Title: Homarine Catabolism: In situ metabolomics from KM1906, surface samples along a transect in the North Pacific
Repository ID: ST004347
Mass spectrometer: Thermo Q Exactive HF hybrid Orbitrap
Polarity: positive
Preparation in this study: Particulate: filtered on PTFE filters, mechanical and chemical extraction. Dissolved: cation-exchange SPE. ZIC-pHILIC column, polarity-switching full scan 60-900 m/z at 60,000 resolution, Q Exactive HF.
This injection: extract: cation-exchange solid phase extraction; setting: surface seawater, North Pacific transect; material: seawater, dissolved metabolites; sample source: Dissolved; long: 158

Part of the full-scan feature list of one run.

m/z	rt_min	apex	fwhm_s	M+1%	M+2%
89.108	2.28	2.9e5	14	-	-
125.071	2.30	4.0e5	16	9	6
189.066	2.30	2.7e5	8	-	-
86.061	2.30	2.0e5	12	-	-
62.982	2.36	1.1e5	34	-	-
140.034	2.38	1.9e6	20	6	-
163.050	2.38	1.3e5	19	-	-
122.024	2.43	3.5e5	21	-	-
128.954	2.44	3.3e5	41	-	-
89.072	2.47	2.9e5	17	-	-
89.108	2.49	2.7e5	23	7	-
314.185	2.52	1.6e5	47	-	-
144.982	2.53	3.6e5	15	5	45
146.060	2.58	3.4e6	18	10	1
202.975	2.62	1.3e5	19	-	-
96.045	2.73	2.6e6	21	5	1
97.040	2.73	6.1e5	16	5	-
138.055	2.73	2.8e5	66	-	-
359.243	2.73	1.3e5	47	-	-
98.097	2.76	1.5e5	51	-	-
69.045	2.86	1.2e5	21	-	-
216.066	2.95	1.0e5	37	-	-
130.086	2.97	2.1e5	19	8	-
112.062	2.97	1.5e5	15	-	-
75.100	2.98	2.2e5	21	-	-
182.165	2.98	1.9e5	346	15	-
89.108	2.98	1.8e5	12	-	-
175.039	3.02	2.2e5	23	8	-
75.100	3.20	2.1e5	21	-	-
120.056	3.20	1.2e5	11	-	-
84.064	3.22	1.6e5	189	-	-
89.108	3.26	2.0e5	63	-	-
120.056	3.26	1.4e5	4	9	-
120.056	3.39	1.6e5	19	-	-
96.081	3.44	5.3e5	303	-	-
140.034	3.50	4.9e5	21	-	-
125.071	3.50	2.0e5	20	8	-
150.113	3.51	1.6e5	26	-	-
95.061	3.53	1.1e5	21	-	-
122.024	3.54	3.5e5	21	-	-
100.076	3.56	2.1e5	14	-	-
98.097	3.62	1.4e5	228	-	-
75.056	3.67	1.2e5	23	-	-
150.055	3.70	1.2e5	33	-	-
116.071	3.75	1.3e6	26	-	-
100.076	3.81	2.1e5	17	-	-
125.071	3.87	2.0e5	16	-	-
125.043	3.90	3.1e5	35	-	-
110.060	3.92	2.1e5	30	11	-
124.040	3.95	4.6e6	36	-	-
128.954	4.06	2.5e5	33	-	-
138.055	4.13	1.5e5	53	-	-
70.066	4.21	4.6e5	211	-	-
75.100	4.21	2.6e5	104	-	-
100.076	4.23	2.6e5	36	-	-
112.062	4.23	2.2e5	24	-	-
95.061	4.23	1.3e5	262	-	-
97.040	4.23	1.1e5	42	-	-
132.102	4.26	2.7e5	9	-	-
324.077	4.32	1.4e5	213	-	-
131.118	4.34	2.1e5	59	-	-
207.124	4.41	3.0e5	442	-	-
296.046	4.43	3.4e6	347	-	-
139.123	4.43	6.5e5	362	-	-
383.153	4.43	1.4e5	34	19	-
125.071	4.44	2.0e5	43	10	-
200.071	4.44	1.5e5	38	-	-
172.039	4.55	1.4e5	41	-	-
130.159	4.57	2.6e5	27	-	-
191.053	4.57	1.2e5	41	-	-
190.050	4.63	1.0e6	43	-	-
85.051	4.65	4.1e5	20	-	-
128.954	4.65	2.5e5	45	-	-
163.050	4.75	2.6e5	30	-	-
297.050	4.75	1.5e5	312	-	-
97.048	4.78	2.3e5	27	-	-
125.071	4.82	1.9e5	10	-	-
96.045	4.83	3.9e6	28	-	-
136.062	4.86	1.4e5	32	-	-
130.159	4.88	2.4e5	26	-	-
102.092	4.94	1.0e5	8	-	-
131.118	5.17	2.1e5	81	-	-
87.092	5.22	2.5e5	33	-	-
84.064	5.22	1.8e5	403	-	-
338.342	5.25	5.7e5	848	-	-
107.967	5.26	2.2e5	22	-	-
97.084	5.31	1.5e5	6	-	-
136.994	5.34	1.8e5	30	-	-
520.356	5.36	1.3e5	35	34	-
114.111	5.37	1.5e5	138	-	-
341.104	5.40	6.8e5	301	-	-
284.197	5.40	3.4e5	243	17	-
269.035	5.40	3.2e5	311	-	-
265.004	5.40	2.8e5	436	-	-
339.264	5.40	2.8e5	324	-	-
97.084	5.42	2.8e5	6	-	-
112.076	5.48	1.1e5	155	-	-
92.037	5.51	8.1e5	395	-	-
97.084	5.57	3.5e5	10	-	-
181.102	5.58	3.0e5	30	-	-
